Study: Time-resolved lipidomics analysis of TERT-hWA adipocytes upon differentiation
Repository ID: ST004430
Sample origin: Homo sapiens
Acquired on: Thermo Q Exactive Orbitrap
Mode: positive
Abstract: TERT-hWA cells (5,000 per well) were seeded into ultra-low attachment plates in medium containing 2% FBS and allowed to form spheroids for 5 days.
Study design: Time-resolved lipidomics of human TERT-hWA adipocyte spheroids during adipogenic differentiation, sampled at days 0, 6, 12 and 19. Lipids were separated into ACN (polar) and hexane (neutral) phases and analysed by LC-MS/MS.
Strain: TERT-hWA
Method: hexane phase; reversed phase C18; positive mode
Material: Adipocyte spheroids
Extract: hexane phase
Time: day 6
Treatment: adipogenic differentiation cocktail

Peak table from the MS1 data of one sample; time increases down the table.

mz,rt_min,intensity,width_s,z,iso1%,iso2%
335.256,32.42,7.1e4,368,-,-,-
631.810,32.42,7.0e4,114,-,-,-
563.822,32.42,6.5e4,276,-,-,-
268.199,32.42,5.7e4,72,-,-,-
536.860,32.42,5.0e4,24,-,-,-
302.197,32.47,1.7e5,1135,-,-,-
587.550,32.47,1.5e5,252,-,-,-
481.285,32.47,1.0e5,257,-,-,-
385.154,32.47,7.8e4,255,-,-,-
300.114,32.47,4.6e4,13,-,-,-
262.051,32.51,1.8e5,355,-,-,-
570.437,32.51,1.7e5,252,-,-,-
505.864,32.51,1.6e5,212,-,-,-
641.839,32.51,9.5e4,175,-,-,-
311.256,32.51,9.0e4,263,-,-,-
750.795,32.51,8.4e4,151,-,-,-
311.929,32.56,2.4e5,231,-,-,-
281.173,32.56,1.4e5,725,-,-,-
709.826,32.56,8.2e4,159,-,-,-
362.760,32.56,7.6e4,13,-,-,-
432.281,32.56,5.8e4,32,-,-,-
612.880,32.60,2.5e5,19,-,-,-
731.844,32.60,2.5e5,8,-,-,-
896.797,32.60,2.4e5,13,-,-,-
558.858,32.60,2.4e5,21,-,-,-
833.826,32.60,2.3e5,11,-,-,-
490.870,32.60,2.3e5,125,-,-,-
964.785,32.60,2.3e5,11,-,-,-
697.850,32.60,2.2e5,13,-,-,-
651.867,32.60,2.2e5,13,-,-,-
365.106,32.60,2.2e5,13,-,-,-
680.867,32.60,1.8e5,13,-,-,-
626.845,32.60,1.7e5,13,-,-,-
277.911,32.60,1.7e5,19,-,-,-
629.863,32.60,1.7e5,8,-,-,-
317.115,32.60,1.7e5,136,-,-,-
719.855,32.60,1.7e5,13,-,-,-
457.278,32.60,1.7e5,24,-,-,-
694.833,32.60,1.7e5,13,-,-,-
748.855,32.60,1.6e5,13,-,-,-
1032.771,32.60,1.6e5,11,-,-,-
787.842,32.60,1.6e5,21,-,-,-
762.821,32.60,1.6e5,13,-,-,-
379.250,32.60,1.6e5,11,-,-,-
315.178,32.60,1.4e5,215,-,-,-
269.210,32.60,1.4e5,730,-,-,-
816.842,32.60,1.3e5,13,-,-,-
1100.758,32.60,1.2e5,11,-,-,-
855.828,32.60,1.2e5,13,-,-,-
345.898,32.60,1.1e5,21,-,-,-
399.309,32.60,1.0e5,98,-,-,-
271.153,32.60,1.0e5,727,-,-,-
481.873,32.60,1.0e5,16,-,-,-
301.162,32.60,1.0e5,255,-,-,-
898.796,32.60,9.9e4,11,-,-,-
355.282,32.60,9.8e4,61,-,-,-
276.119,32.60,9.5e4,19,-,-,-
830.808,32.60,9.2e4,19,-,-,-
313.236,32.60,9.1e4,934,-,-,-
443.335,32.60,8.9e4,188,-,-,-
884.831,32.60,8.6e4,11,-,-,-
304.300,32.60,8.5e4,135,-,-,-
430.244,32.60,8.2e4,289,-,-,-
283.973,32.60,7.9e4,11,-,-,-
368.425,32.60,7.9e4,13,-,-,-
557.349,32.60,7.5e4,13,-,-,-
952.820,32.60,6.8e4,19,-,-,-
317.194,32.60,6.6e4,27,-,-,-
356.389,32.60,6.3e4,19,-,-,-
271.190,32.60,6.2e4,539,-,-,-
269.075,32.60,5.9e4,13,-,-,-
323.147,32.60,5.6e4,348,-,-,-
812.832,32.65,2.6e5,11,2,49,-
270.978,32.65,2.5e5,13,-,-,-
284.331,32.65,2.5e5,16,-,-,-
941.322,32.65,2.3e5,8,-,-,-
975.316,32.65,2.2e5,8,2,139,-
257.136,32.65,2.1e5,16,-,-,-
1009.310,32.65,2.1e5,8,-,-,-
799.831,32.65,2.1e5,11,-,-,-
635.378,32.65,1.6e5,8,-,-,-
511.328,32.65,1.5e5,8,-,-,-
413.885,32.65,1.5e5,13,-,-,-
1111.290,32.65,1.5e5,8,2,126,-
1043.303,32.65,1.3e5,8,2,186,-
676.858,32.65,1.3e5,11,-,-,-
1077.298,32.65,1.3e5,8,-,-,-
261.131,32.65,1.2e5,16,-,-,-
406.953,32.65,1.2e5,13,-,-,-
328.114,32.65,1.2e5,8,-,-,-
489.315,32.65,1.1e5,8,-,-,-
542.928,32.65,1.0e5,8,-,-,-
474.941,32.65,9.7e4,13,-,-,-
549.861,32.65,9.4e4,13,-,-,-
847.331,32.65,8.6e4,11,-,-,-
610.916,32.65,8.5e4,11,-,-,-
330.130,32.65,7.9e4,8,-,-,-
254.187,32.65,7.6e4,8,-,-,-
256.080,32.65,7.0e4,82,-,-,-
966.784,32.65,6.8e4,13,-,-,-
1051.294,32.65,6.7e4,11,-,-,-
414.184,32.65,6.6e4,620,-,-,-
1085.289,32.65,6.2e4,11,-,-,-
317.903,32.65,5.1e4,14,-,-,-
287.147,32.65,5.0e4,53,-,-,-
640.834,32.69,2.5e5,11,-,-,-
786.826,32.69,2.4e5,14,-,-,-
708.821,32.69,2.2e5,14,-,-,-
880.820,32.69,2.1e5,11,2,65,-
778.839,32.69,2.0e5,11,-,-,-
854.814,32.69,1.8e5,14,-,-,-
710.851,32.69,1.7e5,11,-,-,-
776.807,32.69,1.7e5,16,-,-,-
948.808,32.69,1.6e5,11,-,-,-
744.845,32.69,1.6e5,14,2,71,-
914.815,32.69,1.6e5,14,-,-,-
922.801,32.69,1.4e5,11,1,61,-
982.803,32.69,1.4e5,11,-,-,-
875.810,32.69,1.4e5,14,-,-,-
1016.796,32.69,1.3e5,8,-,-,-
943.797,32.69,1.3e5,8,-,-,-
841.816,32.69,1.3e5,11,-,-,-
807.822,32.69,1.3e5,14,-,-,-
739.835,32.69,1.3e5,14,-,-,-
844.794,32.69,1.3e5,16,-,-,-
255.978,32.69,1.2e5,8,-,-,-
990.789,32.69,1.2e5,11,1,86,-
977.791,32.69,1.2e5,8,-,-,-
346.010,32.69,1.2e5,11,-,-,-
358.251,32.69,1.2e5,14,-,-,-
264.929,32.69,1.1e5,19,-,-,-
773.829,32.69,1.1e5,11,-,-,-
909.802,32.69,1.0e5,11,-,-,-
468.892,32.69,1.0e5,11,-,-,-
1045.777,32.69,1.0e5,8,-,-,-
980.767,32.69,8.4e4,11,-,-,-
1058.776,32.69,8.1e4,11,-,-,-
815.810,32.69,7.3e4,8,-,-,-
1126.764,32.69,7.3e4,11,-,-,-
1048.755,32.69,6.8e4,16,-,-,-
1116.744,32.69,5.8e4,14,-,-,-
1113.766,32.69,5.7e4,11,-,-,-
1194.753,32.69,5.1e4,11,-,-,-
283.213,32.74,6.2e4,16,-,-,-
437.255,32.74,6.0e4,11,-,-,-
415.242,32.74,4.7e4,11,-,-,-
459.269,32.74,4.7e4,11,-,-,-
393.229,32.74,4.2e4,14,-,-,-
271.033,32.78,2.2e5,30,1,8,-
269.198,32.78,6.8e4,14,-,-,-
314.098,32.83,3.9e4,16,-,-,-
252.160,32.83,3.1e4,33,-,-,-
986.773,32.83,2.3e4,14,-,-,-
442.871,32.87,1.0e5,19,-,-,-
510.859,32.87,9.1e4,19,-,-,-
578.846,32.87,7.7e4,16,-,-,-
646.833,32.87,6.5e4,14,-,-,-
355.012,32.87,5.8e4,27,-,-,-
714.821,32.87,5.3e4,14,-,-,-
850.797,32.87,4.0e4,14,-,-,-
782.809,32.87,4.0e4,14,-,-,-
376.878,32.87,3.5e4,19,-,-,-
357.009,32.87,3.5e4,25,-,-,-
512.854,32.87,3.3e4,16,-,-,-
580.841,32.87,3.1e4,11,-,-,-
848.796,32.87,1.6e4,11,-,-,-
372.188,32.87,1.2e4,14,-,-,-
306.895,32.92,1.0e5,22,-,-,-
374.883,32.92,8.9e4,19,-,-,-
444.866,32.92,4.3e4,16,-,-,-
308.891,32.92,4.1e4,22,-,-,-
439.874,32.92,2.1e4,19,-,-,-
832.823,32.92,2.0e4,16,-,-,-
652.790,32.92,1.9e4,16,-,-,-
613.885,32.92,1.9e4,14,-,-,-
507.862,32.92,1.8e4,14,-,-,-
354.013,32.92,1.4e4,46,-,-,-
602.855,32.92,1.4e4,14,-,-,-
766.779,32.92,1.4e4,14,-,-,-
573.851,32.92,1.3e4,11,-,-,-
788.764,32.92,1.2e4,11,-,-,-
670.842,32.92,1.2e4,11,-,-,-
505.863,32.92,1.1e4,11,-,-,-
696.847,32.96,3.4e4,19,-,-,-
764.835,32.96,2.7e4,19,-,-,-
686.827,32.96,2.5e4,19,-,-,-
588.821,32.96,2.3e4,25,-,-,-
303.898,32.96,2.2e4,22,-,-,-
410.917,32.96,2.1e4,19,-,-,-
341.934,32.96,2.1e4,25,-,-,-
584.803,32.96,2.0e4,19,-,-,-
630.807,32.96,2.0e4,19,-,-,-
644.834,32.96,1.9e4,19,-,-,-
371.886,32.96,1.8e4,22,-,-,-
890.788,32.96,1.6e4,11,-,-,-
720.778,32.96,1.6e4,14,-,-,-
712.821,32.96,1.6e4,16,-,-,-
534.867,32.96,1.3e4,19,-,-,-
266.102,32.96,1.2e4,16,-,-,-
450.823,32.96,1.0e4,11,-,-,-
628.860,33.01,4.0e4,22,-,-,-
618.840,33.01,3.2e4,22,-,-,-
277.177,33.01,2.8e4,33,-,-,-
448.828,33.01,2.8e4,27,-,-,-
508.859,33.01,2.7e4,27,-,-,-
516.816,33.01,2.3e4,19,-,-,-
576.846,33.01,2.3e4,25,-,-,-
274.943,33.01,2.0e4,27,-,-,-
562.820,33.01,2.0e4,19,-,-,-
754.814,33.01,1.9e4,19,-,-,-
714.780,33.01,1.7e4,16,-,-,-
822.801,33.01,1.7e4,14,-,-,-
466.879,33.01,1.4e4,19,-,-,-
369.888,33.01,1.1e4,19,-,-,-
428.840,33.01,9.6e3,19,-,-,-
522.902,33.01,9.6e3,11,-,-,-
560.873,33.06,5.5e4,27,-,-,-
482.866,33.06,3.9e4,27,-,-,-
550.853,33.06,3.7e4,27,-,-,-
578.805,33.06,3.0e4,25,-,-,-
702.806,33.06,2.7e4,22,-,-,-
380.840,33.06,2.7e4,36,-,-,-
494.832,33.06,2.5e4,27,-,-,-
646.793,33.06,2.5e4,22,-,-,-
770.793,33.06,1.8e4,16,-,-,-
838.780,33.06,1.8e4,11,-,-,-
398.892,33.06,1.4e4,25,-,-,-
650.792,33.06,1.3e4,16,-,-,-
312.166,33.06,1.1e4,101,-,-,-
690.832,33.06,1.1e4,14,-,-,-
718.779,33.06,1.1e4,16,-,-,-
472.837,33.06,9.8e3,19,-,-,-
374.840,33.10,8.6e4,27,-,-,-
492.886,33.10,7.7e4,30,-,-,-
442.828,33.10,6.5e4,27,-,-,-
414.878,33.10,5.3e4,30,-,-,-
510.817,33.10,4.2e4,25,-,-,-
426.843,33.10,3.1e4,25,-,-,-
634.819,33.10,2.7e4,27,-,-,-
312.852,33.10,2.2e4,49,-,-,-
582.804,33.10,1.5e4,27,-,-,-
390.814,33.10,1.5e4,19,-,-,-
458.802,33.10,1.4e4,22,-,-,-
500.788,33.10,1.2e4,19,-,-,-
330.904,33.10,1.2e4,19,-,-,-
318.939,33.10,9.9e3,27,-,-,-
504.843,33.10,9.8e3,19,-,-,-
776.751,33.10,9.7e3,11,-,-,-
445.831,33.10,9.6e3,11,-,-,-
522.772,33.10,9.4e3,14,-,-,-
346.890,33.15,6.3e4,33,1,16,19
566.831,33.15,4.3e4,27,-,-,-
538.879,33.15,2.1e4,30,-,-,-
556.808,33.15,1.8e4,22,-,-,-
432.800,33.15,1.6e4,25,-,-,-
612.824,33.15,1.6e4,36,-,-,-
516.773,33.15,1.5e4,27,-,-,-
640.776,33.15,1.5e4,36,-,-,-
624.795,33.15,1.4e4,25,-,-,-
708.763,33.15,1.3e4,25,-,-,-
377.842,33.15,1.1e4,36,-,-,-
262.916,33.15,1.1e4,44,-,-,-
360.852,33.15,1.1e4,19,-,-,-
680.811,33.15,1.1e4,16,-,-,-
584.762,33.15,1.0e4,14,-,-,-
588.760,33.15,1.0e4,11,-,-,-
454.784,33.15,9.6e3,30,-,-,-
557.350,33.15,9.4e3,38,-,-,-
314.848,33.15,9.1e3,30,-,-,-
309.855,33.15,8.9e3,30,-,-,-
278.902,33.19,6.8e4,52,1,15,16
402.904,33.19,3.0e4,68,-,-,-
470.892,33.19,2.6e4,38,-,-,-
420.834,33.19,2.5e4,30,-,-,-
285.891,33.19,1.2e4,66,-,-,-
404.849,33.19,1.1e4,25,-,-,-
696.788,33.19,1.0e4,25,-,-,-
562.760,33.19,9.9e3,60,-,-,-
251.941,33.19,8.9e3,55,-,-,-
476.849,33.24,2.4e4,46,-,-,-
448.785,33.24,1.4e4,82,-,-,-
351.855,33.24,1.1e4,52,-,-,-
472.796,33.24,1.1e4,36,-,-,-
354.843,33.24,9.4e3,19,-,-,-
254.176,33.24,8.1e3,44,-,-,-
295.958,33.24,7.6e3,25,-,-,-
352.846,33.28,3.9e4,44,-,-,-
270.972,33.28,3.3e4,66,-,-,-
330.864,33.28,3.3e4,68,-,-,-
408.861,33.28,1.7e4,36,-,-,-
634.758,33.28,1.1e4,76,-,-,-
702.745,33.28,9.9e3,19,-,-,-
510.798,33.28,8.2e3,25,-,-,-
482.804,33.33,1.3e4,46,-,-,-
394.974,33.33,8.0e3,14,-,-,-
644.774,33.33,7.7e3,36,-,-,-
386.796,33.37,1.4e4,46,-,-,-
400.930,33.37,1.2e4,55,-,-,-
646.732,33.37,9.2e3,19,-,-,-
640.714,33.37,7.1e3,22,-,-,-
258.930,33.42,1.4e4,107,-,-,-
436.855,33.42,1.0e4,44,-,-,-
404.808,33.42,8.1e3,27,-,-,-
326.987,33.47,1.5e4,66,-,-,-
341.979,33.47,1.0e4,36,-,-,-
618.778,33.47,9.6e3,52,-,-,-
406.816,33.47,9.4e3,25,-,-,-
322.935,33.47,7.4e3,27,-,-,-
381.900,33.51,1.5e4,55,-,-,-
354.937,33.51,1.1e4,93,-,-,-
300.025,33.51,1.0e4,52,-,-,-
368.866,33.51,1.0e4,55,-,-,-
442.884,33.51,9.0e3,27,-,-,-
447.284,33.51,7.6e3,25,-,-,-
638.703,33.56,9.8e3,60,-,-,-
420.901,33.56,9.4e3,49,-,-,-
307.955,33.60,1.3e4,71,-,-,-
622.784,33.60,1.0e4,68,-,-,-
273.109,33.60,8.6e3,36,-,-,-
380.265,33.65,8.6e3,57,-,-,-
556.709,33.65,7.8e3,27,-,-,-
328.234,33.69,9.1e3,63,-,-,-
570.769,33.69,8.2e3,38,-,-,-
330.131,33.69,6.6e3,36,-,-,-
566.771,33.74,1.8e4,101,-,-,-
436.879,33.74,1.6e4,55,-,-,-
660.686,33.74,8.7e3,68,-,-,-
572.727,33.74,8.1e3,33,-,-,-
276.233,33.78,9.3e3,109,-,-,-
344.244,33.78,9.1e3,104,-,-,-
353.000,33.78,8.2e3,52,-,-,-
406.246,33.78,7.9e3,36,-,-,-
538.165,33.78,7.8e3,16,-,-,-
315.273,33.83,8.7e3,90,-,-,-
644.719,33.83,8.6e3,44,-,-,-
696.788,33.83,7.4e3,19,-,-,-
384.917,33.87,8.7e3,27,-,-,-
328.213,33.87,8.0e3,49,-,-,-
428.991,33.87,7.7e3,19,-,-,-
587.870,33.92,9.0e3,33,-,-,-
348.933,33.97,1.2e4,74,-,-,-
491.812,33.97,1.2e4,76,-,-,-
273.955,33.97,1.1e4,57,-,-,-
371.866,33.97,9.9e3,46,-,-,-
463.891,33.97,9.8e3,55,-,-,-
376.234,33.97,9.4e3,55,-,-,-
298.064,33.97,9.0e3,52,-,-,-
264.181,33.97,8.5e3,49,-,-,-
406.815,33.97,8.2e3,16,-,-,-
394.832,34.01,1.0e4,66,-,-,-
265.165,34.01,1.0e4,88,-,-,-
343.296,34.01,9.7e3,66,-,-,-
348.920,34.01,9.1e3,63,-,-,-
311.974,34.01,8.2e3,44,-,-,-
376.986,34.01,7.9e3,24,-,-,-
587.368,34.06,1.2e4,44,-,-,-
389.168,34.06,9.8e3,63,-,-,-
293.174,34.06,9.1e3,63,-,-,-
365.886,34.06,7.9e3,33,-,-,-
370.916,34.10,1.0e4,60,-,-,-
370.819,34.10,8.9e3,44,-,-,-
274.142,34.15,9.2e3,22,-,-,-
316.176,34.15,8.8e3,66,-,-,-
556.741,34.24,8.6e3,27,-,-,-
394.260,34.28,8.9e3,41,-,-,-
298.223,34.28,8.7e3,30,-,-,-
274.238,34.28,8.7e3,87,-,-,-
388.343,34.28,8.5e3,107,-,-,-
384.297,34.28,8.3e3,71,-,-,-
556.708,34.33,1.0e4,49,-,-,-
432.880,34.33,9.0e3,41,-,-,-
455.803,34.38,9.1e3,68,-,-,-
322.260,34.38,8.8e3,68,-,-,-
409.849,34.38,7.8e3,44,-,-,-
329.325,34.38,7.8e3,19,-,-,-
309.040,34.42,1.0e4,57,-,-,-
328.115,34.42,9.1e3,33,-,-,-
428.779,34.47,9.1e3,55,-,-,-
548.839,34.47,8.6e3,63,-,-,-
408.920,34.47,8.4e3,24,-,-,-
264.181,34.47,8.3e3,33,-,-,-
570.770,34.51,8.7e3,19,-,-,-
296.186,34.56,9.9e3,30,-,-,-
610.186,34.56,9.3e3,19,-,-,-
265.144,34.56,9.1e3,22,-,-,-
331.974,34.56,8.3e3,22,-,-,-
298.247,34.60,8.3e3,19,-,-,-
251.001,34.65,9.1e3,16,-,-,-
257.191,34.69,8.3e3,14,-,-,-
